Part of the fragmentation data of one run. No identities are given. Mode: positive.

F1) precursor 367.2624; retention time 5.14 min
367.2610 999
257.1294 168
359.2979 168
336.7647 155
83.0882 147
111.0244 147
197.0062 147
244.0707 147
307.3135 147
334.2675 147
337.2294 143
344.2602 143
175.0823 139
121.0938 134
335.2234 134
248.0604 126
181.0271 122
365.2444 122
279.1603 118
226.1531 113
246.1150 113
272.1910 113
281.0923 113
315.1850 113
355.2080 113
133.0776 109
199.1408 109
203.1261 109
205.0360 109
213.0073 109
96.0395 105
152.9787 105
226.1123 105
255.0905 105
365.1634 105
326.7576 101

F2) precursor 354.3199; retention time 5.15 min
331.3029 999
313.2918 408
131.0840 286
117.0681 282
95.0089 279
349.3129 279
332.3061 240
113.0200 213
354.3193 190
93.0294 189
147.0786 182
79.0142 156
75.0175 126
149.0954 125
314.2956 125
107.0475 109
350.3173 108
135.0797 92
76.9983 84
295.2787 82
139.0758 68
85.0929 67
145.0983 66
267.1830 62
97.0253 61
111.1092 61
312.2518 59
148.0851 58
153.0908 57
296.2875 52
303.2722 49
333.3132 49
125.1297 45
125.0163 44
99.0558 42

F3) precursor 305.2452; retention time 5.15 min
305.2452 999
171.0121 739
223.1167 367
155.0152 300
152.9992 246
239.1108 232
172.0141 109
303.2427 106
237.1797 101
151.0928 98
303.2222 98
81.0651 92
121.0926 92
137.0023 92
175.9647 92
203.0564 84
179.0679 81
154.0012 78
248.1060 78
284.0430 78
173.0248 73
224.1188 73
247.2248 73
274.8812 73
276.0224 73
188.9908 70
257.0850 70
283.1581 70
303.0576 70
118.9986 67
165.1372 67
236.1155 64
282.6940 62
194.0191 59
204.9975 59
75.0150 56

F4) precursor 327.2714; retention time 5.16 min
327.2709 999
95.0091 996
171.0119 562
113.0205 412
285.2783 320
76.9984 217
117.0634 217
295.2175 206
189.0226 171
93.0625 156
111.0354 153
307.2112 153
85.0181 146
244.1227 146
195.1168 139
137.0484 135
308.2148 135
307.2462 128
79.0475 124
142.0701 121
117.0251 114
223.1190 114
281.8913 114
289.2319 114
198.1367 110
96.0117 107
261.0157 107
322.2866 107
101.0368 103
119.0150 103
164.1533 103
165.0650 103
273.0443 103
121.0026 100
161.0452 100
201.1311 100

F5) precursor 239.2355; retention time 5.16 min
239.2362 999
221.2219 326
83.0801 219
95.0821 219
175.1320 165
205.0328 165
111.1124 157
159.0069 157
81.0612 145
191.0196 145
205.1827 136
124.1171 132
222.2245 132
107.0824 124
204.0963 120
215.1253 120
228.1379 111
113.0527 99
203.0618 99
233.0464 99
163.0264 95
177.0158 91
83.0381 87
179.1752 87
84.9494 83
155.0134 78
86.0605 74
152.9769 66
141.1206 62
221.1875 58
227.0558 54

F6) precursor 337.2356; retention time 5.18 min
125.0162 999
337.2369 718
249.1813 582
179.0659 516
153.0489 470
139.0322 410
335.2188 323
137.0523 213
165.0512 185
123.0370 175
319.2197 169
250.1842 111
121.0567 103
207.1368 101
180.0669 86
126.0230 80
179.1373 76
193.0817 74
235.1310 74
167.0685 73
143.0270 72
263.1962 72
221.1464 67
80.0159 66
235.1571 62
166.0575 57
277.2120 57
181.0847 55
150.0631 54
151.0709 53
225.1506 51
122.0307 49
111.0015 48
331.1179 44
125.0537 43
109.0247 41

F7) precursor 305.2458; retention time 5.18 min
305.2444 999
171.0116 830
239.1111 352
223.1175 232
153.0017 178
155.0156 156
137.0051 117
166.0955 106
303.2169 104
154.8796 87
169.0194 80
156.9932 76
259.1819 72
275.7219 70
139.1055 67
225.1494 67
284.6932 67
293.0324 65
212.9543 61
214.1543 61
189.0183 59
154.0891 56
156.0298 54
225.0622 54
221.1390 52
127.0022 50
163.0260 48
246.1293 48
263.2174 48
180.0370 46
121.0105 43
229.1038 43
208.0855 41
98.9674 39
269.1946 39
93.0316 37

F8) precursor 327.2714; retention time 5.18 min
327.2709 999
95.0095 859
171.0093 467
76.9980 351
285.2756 245
307.2113 225
113.0202 194
95.0758 136
191.1286 133
89.0658 126
139.0722 126
227.1298 112
85.0193 109
83.0440 106
127.1075 106
115.0643 102
123.1044 102
209.2209 102
293.2707 102
97.0039 99
121.0613 99
254.0161 99
303.2882 99
93.0295 95
125.0591 95
155.0106 95
171.0633 95
182.1689 95
153.0025 92
241.1334 92
82.0320 89
113.0072 89
167.0709 89
228.0470 89
115.0186 85
131.0841 85

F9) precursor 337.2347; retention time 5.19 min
125.0156 999
337.2357 952
249.1811 870
139.0317 619
179.0640 614
153.0477 552
335.2179 400
137.0521 330
165.0499 324
193.0819 228
167.0649 213
123.0367 188
263.1985 169
180.0722 140
111.0025 138
143.0289 127
250.1876 127
154.0490 99
319.2195 87
150.0598 86
171.0581 82
109.0167 74
207.0982 63
122.0620 62
211.1266 62
135.0745 60
236.1076 60
320.2325 60
151.0662 59
165.0884 59
309.2294 59
221.1166 57
209.1183 54
325.2255 53
264.1994 52
126.0210 51

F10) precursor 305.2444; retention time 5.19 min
305.2456 999
171.0116 645
223.1160 438
155.0166 429
153.0003 290
239.1135 219
224.1210 108
259.1200 108
262.9211 101
172.0110 85
85.0940 82
284.1657 75
118.9969 73
168.9804 71
186.1056 71
156.0146 68
239.1613 68
265.1718 66
276.1725 66
180.1123 64
202.1235 64
148.0568 61
125.0864 59
187.0243 59
190.1229 59
197.0859 57
136.9992 54
285.0927 54
95.0789 52
165.0387 52
170.9133 52
145.0879 49
154.0879 49
292.2255 49
221.0492 47
189.0201 45

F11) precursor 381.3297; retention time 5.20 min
381.3283 999
129.0427 248
363.3201 83
145.0395 61
131.0166 60
119.0239 54
350.2742 54
365.2964 51
368.2858 51
117.0636 43
203.1353 43
262.9629 42
284.6977 42
363.7235 42
111.0712 41
249.0331 41
295.1499 39
379.2277 39
167.0532 38
319.0491 38
116.9645 37
156.9946 37
165.1270 37
184.9529 37
113.0141 35
147.0357 35
148.9573 35
205.0366 35
291.1973 34
361.3050 34
349.1823 32
363.2049 32
143.0703 31
164.1513 31
186.9703 31
317.1992 31

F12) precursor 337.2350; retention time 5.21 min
125.0163 999
337.2352 957
153.0482 709
179.0656 650
139.0321 447
249.1815 390
335.2200 333
165.0499 266
137.0532 218
319.2218 173
193.0813 150
123.0375 131
167.0653 125
126.0191 124
250.1882 101
235.1665 92
207.0986 86
150.0619 83
143.0281 82
263.1982 81
140.0396 71
151.0643 68
264.2019 66
136.0437 65
179.1020 65
180.0694 65
209.1058 56
165.0806 48
320.2192 47
83.0014 44
291.2301 44
151.0354 43
150.0985 42

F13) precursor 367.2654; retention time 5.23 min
367.2627 999
336.7760 217
247.0107 200
336.2679 200
277.2194 189
365.2448 189
323.2601 172
81.0631 137
197.0090 126
188.0947 123
278.2207 123
105.0330 112
190.9631 112
223.0904 109
296.9716 109
364.1783 109
326.2492 102
250.1874 98
303.0735 98
193.1135 95
266.7045 95
324.2043 95
126.0511 91
205.1868 91
212.0022 91
231.0123 91
296.2336 91
161.0285 88
198.0181 88
333.2584 88
183.0467 84
315.1845 84
365.1428 84
165.1118 81
306.2069 81
331.2590 81

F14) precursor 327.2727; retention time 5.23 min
327.2711 999
95.0104 543
113.0191 371
171.0139 215
307.2131 132
95.0790 130
147.0810 122
303.2766 111
223.1137 107
267.2654 83
285.2747 73
307.2610 71
96.0088 70
159.0826 68
76.9989 67
114.0242 65
173.1021 65
259.1228 65
111.0792 61
111.0569 57
185.0942 55
83.0794 54
123.0785 54
240.1508 53
325.2547 53
259.1701 48
122.0789 46
125.1263 46
155.0179 46
188.0917 46
232.1829 46
273.1415 46
241.1607 44
308.2335 44
85.0213 43
211.1817 43

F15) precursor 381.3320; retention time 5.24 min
381.3306 999
129.0442 394
338.2435 78
146.0397 70
241.0516 58
315.1697 54
212.9568 53
117.9989 52
342.2019 49
367.1018 49
347.2355 45
179.0914 44
353.2086 44
128.0457 42
221.1500 41
122.0311 40
175.1080 40
169.0730 37
170.0469 34
261.1401 34
295.0990 34
364.3292 34
259.9835 33
347.2846 33
363.3253 33
205.0304 32
217.0727 32
359.2746 32
123.1148 30
201.0438 30
290.2580 30
315.2220 30
351.2486 30
365.3108 30
85.0922 29
111.0258 29

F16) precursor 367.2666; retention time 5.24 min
367.2637 999
327.2634 232
365.2458 183
143.9973 168
294.1008 157
167.0190 150
230.1599 131
303.2264 127
125.0195 123
151.0047 123
221.1474 116
344.0414 116
171.0762 112
209.0825 109
247.0090 109
108.0452 105
344.1586 105
119.0823 101
226.0249 97
335.2489 97
339.1034 97
93.0208 94
195.0171 94
232.1199 94
314.2988 94
174.0178 90
280.2059 90
305.0343 90
312.2104 90
327.1827 90
346.1968 90
95.0814 86
139.0385 86
140.1024 86
320.0868 86
345.2737 86

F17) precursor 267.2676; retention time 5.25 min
221.1481 999
95.0786 458
83.0788 421
109.0961 328
123.1113 328
81.0634 300
212.1437 274
97.0950 241
249.2560 232
153.1617 134
125.1276 128
233.1578 116
213.1413 109
267.2671 106
225.1888 104
111.1111 99
84.0835 97
222.1497 94
110.0993 92
123.0759 88
135.1131 88
99.0377 85
137.1367 85
151.1457 78
179.1383 76
251.2004 76
85.0252 75
250.2565 68
152.9858 64
98.1019 62
185.1781 59
212.1703 57
243.1088 57
85.0541 55
226.2515 55
248.2144 55

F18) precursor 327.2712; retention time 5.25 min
327.2705 999
95.0094 719
171.0086 287
239.1141 168
95.0779 161
76.9962 152
96.0070 140
81.0641 135
267.2700 133
309.2643 131
137.0036 106
313.2262 103
183.1327 99
83.0824 96
152.9899 92
303.2908 92
247.2126 80
85.0221 78
311.3057 78
99.1078 73
139.0725 73
171.0459 73
195.1077 73
321.1332 73
141.0893 71
113.0207 69
299.2476 69
316.2166 69
117.0292 67
156.0729 67
261.2469 67
273.1141 67
116.0788 64
154.0030 64
300.1386 64
300.2414 64

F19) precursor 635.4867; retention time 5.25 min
319.2215 999
337.2344 813
321.2390 679
320.2304 231
338.2428 183
323.2532 172
322.2385 146
335.2150 134
125.0164 127
323.2196 75
153.0493 72
249.1803 64
339.2401 60
321.1750 53
305.2330 50
137.0539 49
351.1964 49
139.0336 46
123.0365 45
213.0160 43
197.0136 42
373.2349 41

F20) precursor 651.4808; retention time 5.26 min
337.2348 999
338.2383 196
153.0492 142
125.0157 95
335.2201 81
139.0327 74
249.1832 51
339.2454 48
179.0664 46

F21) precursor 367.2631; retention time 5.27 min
367.2603 999
172.1013 223
115.9632 205
221.1478 186
83.0529 167
167.0255 163
344.2619 163
174.0154 158
143.0473 149
218.1349 149
95.0102 144
124.0414 139
81.0273 135
101.1123 135
201.0457 130
301.1349 130
172.9999 125
305.2410 125
196.9933 121
120.0639 116
150.9687 116
270.0400 112
291.2226 112
315.0832 112
365.1349 112
153.0453 107
323.1566 107
345.7797 107
355.1183 107
105.0636 102
330.2840 102
355.2243 102
233.0358 98
281.1136 98
305.0336 98
317.1877 98

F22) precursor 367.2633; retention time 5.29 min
367.2660 999
202.0386 111
248.9874 107
233.1346 99
277.2164 97
327.2757 97
300.1964 90
234.9904 85
350.0969 78
298.9251 76
85.0951 73
221.1484 73
233.0059 73
307.0619 73
338.8565 71
116.9627 69
328.9775 69
304.2395 66
238.2345 64
239.0943 64
117.0504 62
199.0682 62
295.7375 62
350.2469 62
99.0497 59
168.9804 59
188.1216 59
219.1675 59
243.2295 59
192.0864 54
253.0389 54
265.2597 54
346.1575 54
354.2803 54
365.3553 54
95.0790 52

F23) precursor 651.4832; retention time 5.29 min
337.2356 999
338.2391 197
335.2199 135
153.0494 132
125.0157 88
249.1812 71
319.2241 59
139.0320 54
137.0521 53
123.0358 51
277.2135 48
339.2492 47
355.2445 46
321.2418 46
351.2146 43
323.2569 43

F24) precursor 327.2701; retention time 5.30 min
95.0097 999
327.2715 909
113.0216 309
171.0114 186
155.0152 108
223.1225 94
77.0014 84
107.0819 84
285.2804 84
131.0539 82
309.2523 80
121.0992 78
111.1183 72
281.0529 70
167.0703 68
186.9920 68
296.1521 68
185.1311 65
111.0768 63
118.0245 63
187.0244 63
311.2349 59
83.0715 57
97.0081 57
109.1034 57
85.0974 55
108.0626 55
173.0288 55
286.2741 55
105.0276 53
137.0267 53
174.9572 53
176.0036 53
131.0844 51
134.9977 51
181.1178 51

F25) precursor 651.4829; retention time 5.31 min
337.2347 999
338.2401 236
335.2185 174
125.0170 115
139.0327 86
123.0403 79
249.1811 74
355.2495 65
137.0523 60
171.0154 45
221.1504 45
351.2071 44
339.2383 43
165.0520 41

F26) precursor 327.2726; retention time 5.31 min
327.2726 999
95.0091 789
76.9975 514
171.0105 318
113.0230 273
109.0955 76
223.1161 74
153.0023 70
285.2792 70
183.1197 66
301.2448 66
83.0788 65
107.0440 60
251.2902 60
121.0610 58
307.2175 58
249.2549 57
131.0710 55
172.9914 55
175.0393 55
315.1874 54
81.0255 52
99.0391 52
115.0507 52
125.1453 52
156.0984 52
180.1297 52
271.2165 52
282.2074 51
111.1096 49
113.0445 47
210.1394 47
286.2907 47
85.0580 46
173.1959 46
183.2069 46

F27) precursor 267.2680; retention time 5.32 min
221.1456 999
95.0786 872
109.0947 561
212.1423 497
83.0778 406
81.0633 372
111.1111 307
233.1568 290
123.1128 245
97.0944 224
85.0945 212
251.2040 163
126.1317 110
171.1726 104
98.0981 99
222.1456 97
163.1439 91
183.1681 91
207.2083 87
193.1924 78
109.0206 74
138.1458 74
171.0809 74
203.1485 74
209.1293 74
249.2572 74
93.0615 68
111.0876 68
112.1142 68
185.1578 68
224.1560 66
189.0207 63
234.0626 63
151.1632 61
172.9921 61
214.1373 61

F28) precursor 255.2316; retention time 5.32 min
255.2280 999
219.2083 408
195.1125 235
93.0640 215
83.0781 184
167.0501 184
121.0898 168
111.0817 157
212.1613 157
81.0632 141
198.1984 141
110.0994 133
171.9790 129
195.1549 129
211.2116 129
220.2029 129
85.0932 121
97.0970 121
124.1079 121
138.0386 121
157.1170 121
98.9668 114
164.1451 114
199.1861 114
184.0897 106
239.1622 106
99.0738 102
85.0220 98
219.1319 98
91.0480 94
146.9817 94
239.2455 94
137.1303 90
123.1110 86
130.9689 86
167.1363 86

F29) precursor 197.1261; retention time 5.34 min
197.1247 999
154.0721 230
95.0790 181
98.0565 145
86.0913 96
85.0572 94
100.0732 89
85.0921 75
122.0254 70
113.0865 68
176.0127 66
124.1037 63
183.1106 63
190.9837 59
112.1209 56
114.0478 56
139.0725 56
153.1354 52
169.0845 52
169.1323 52
90.9329 47
113.0649 47
121.9876 47
141.1310 45
150.9620 40
184.0945 38
195.0995 38
181.0624 33
81.0619 30
181.1038 30

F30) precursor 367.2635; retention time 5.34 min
367.2616 999
221.1422 128
186.9889 89
219.1328 84
350.2068 84
298.2764 79
118.9988 77
178.0629 77
182.0681 77
233.9972 77
324.3188 77
175.9382 74
249.0089 74
344.1738 72
345.2168 72
172.9496 64
235.1314 64
122.0896 61
194.9957 61
151.0680 59
283.1674 56
84.0329 54
161.0133 54
185.0643 54
203.9768 54
255.0527 54
307.2038 54
187.0650 51
305.1917 51
321.1163 51
137.0495 49
197.0108 49
228.9765 49
273.0783 49
297.1021 49
365.2390 49

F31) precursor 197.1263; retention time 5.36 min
197.1266 999
169.1325 192
154.0708 163
124.1096 115
98.0532 113
103.9514 90
95.0791 88
177.9547 77
143.1119 75
177.1017 75
169.0489 72
86.0922 70
165.0956 66
139.0714 63
153.0620 63
153.0477 59
195.1157 59
155.9690 47
101.9296 43
122.0709 43
127.0808 43
190.9825 41
175.9703 38
174.9683 36
195.0815 25

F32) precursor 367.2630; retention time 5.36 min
367.2645 999
277.2098 224
165.9597 180
197.0092 169
184.2231 158
231.0273 154
259.1291 143
301.2484 136
302.7345 132
172.0341 129
156.0431 121
221.1495 121
260.9329 121
313.1288 121
365.2354 121
116.9619 118
186.9801 118
283.1142 118
249.0074 114
262.1702 107
339.1856 107
211.1117 103
152.9991 95
210.1419 95
221.0657 92
299.2756 92
347.1669 92
191.9845 88
319.2218 88
195.0302 84
210.9834 84
255.0721 84
183.1139 81
293.2054 81
365.1115 81
165.0122 77

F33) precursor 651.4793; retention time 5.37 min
337.2354 999
125.0158 132
338.2383 122
139.0322 118
335.2184 113
339.2422 77
165.0469 54
179.0658 52
321.2389 52
351.2127 49
353.2329 48
319.2305 43

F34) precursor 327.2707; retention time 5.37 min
327.2709 999
95.0089 656
76.9982 297
171.0111 253
307.2111 165
81.0618 125
113.0157 114
309.2596 107
223.1101 97
131.0503 86
261.2367 81
97.0544 77
239.1021 76
325.2692 76
155.0209 72
109.0932 70
95.0762 65
97.0922 63
165.0959 62
257.1959 58
287.2741 58
123.9980 56
168.9812 56
284.2323 56
295.8629 56
83.0755 55
113.0494 55
228.1811 55
311.2806 53
118.0294 51
139.0197 51
217.0491 51
159.0341 49
199.2047 49
77.9985 46
186.9990 46

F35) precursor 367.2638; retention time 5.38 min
367.2628 999
159.0818 222
344.2690 201
302.1999 135
166.9435 128
365.2610 128
247.0073 125
81.0561 121
251.0308 121
134.9833 118
237.1585 118
281.1072 111
259.2227 108
83.0802 101
181.0510 101
116.9609 94
80.9468 90
197.0123 90
218.1510 90
336.2613 90
359.2815 90
119.0273 87
138.0882 87
213.0069 87
210.0828 83
147.0484 80
168.1027 80
137.0033 76
227.1317 76
231.0110 76
279.1768 76
109.0952 69
231.9923 69
247.0734 69
319.0792 69
335.2002 69

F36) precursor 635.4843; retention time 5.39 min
337.2346 999
319.2271 783
321.2393 558
139.0327 348
125.0172 339
338.2396 240
323.2537 227
322.2420 104
123.0333 101
372.2292 100
339.2318 96
85.0973 93
171.0123 93
179.0647 93
335.2159 90
351.2066 85
320.2201 84
323.2137 81
137.0522 74
241.1083 68
303.1824 64
307.2216 62
305.2425 61
241.1430 59
439.1716 58
330.2024 56
353.2020 56
206.1234 55
319.1788 55
162.1038 54
205.0496 54
322.7273 54
619.3622 52
139.0559 51
274.0959 51
295.1973 51

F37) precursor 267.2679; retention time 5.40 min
221.1488 999
97.0948 421
109.0946 400
81.0611 278
95.0805 240
212.1457 223
83.0791 189
111.1100 185
123.1119 152
85.0943 131
233.1570 112
137.1287 103
267.2656 97
125.1266 94
203.1368 92
149.1308 90
249.2540 88
193.1908 86
230.1535 86
163.1472 83
212.1072 71
250.2594 67
116.9521 62
186.9877 59
193.1162 53
183.1764 52
207.1244 52
251.1972 51
96.0833 49
166.8633 49
225.1827 49
126.0960 48
206.1244 48
215.0232 48
263.1360 48
82.0650 47

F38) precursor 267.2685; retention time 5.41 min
221.1471 999
81.0625 434
95.0771 389
97.0945 300
212.1433 277
109.0957 251
222.1506 233
83.0782 181
207.1329 171
137.1335 153
152.9869 144
113.1285 119
171.0041 117
123.1139 110
195.1320 105
223.1503 98
224.1541 91
85.0850 87
125.0973 85
199.1119 82
207.1686 82
220.1445 82
203.0800 80
251.2486 78
135.1065 75
209.2311 75
213.1457 75
265.0931 75
83.0621 69
96.0799 66
198.1287 66
227.0615 66
217.9758 64
249.2455 64
85.0525 62
153.1703 62

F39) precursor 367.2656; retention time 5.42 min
367.2632 999
365.2536 95
125.0172 81
247.0056 75
203.1039 72
297.2304 68
104.0431 66
133.0019 66
153.1156 66
219.1310 64
345.2665 63
328.0081 59
243.0943 55
277.2093 55
291.7672 55
179.9871 54
328.0565 54
96.9137 52
218.1233 52
261.1076 50
280.2111 50
304.1758 50
83.0787 47
207.1365 47
209.0561 45
345.7629 43
125.0912 41
222.0894 41
124.9839 39
147.1115 39
241.0089 39
278.2358 39
143.0824 38
291.2379 38
175.0216 36
302.1938 36

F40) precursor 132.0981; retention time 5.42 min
86.0899 999
107.0061 98
120.0176 71
132.0963 43
88.0069 41

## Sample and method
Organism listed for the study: Homo sapiens
MS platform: maXis
Run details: setting: aerobic; medium: tryptic soy broth; material: culture supernatant; extract: SPE, 100% methanol elution; method: C18 reverse phase, positive ESI, maXis Impact HD
Dataset: HMP cultures full set
Tags: bacteria, cultures, gut
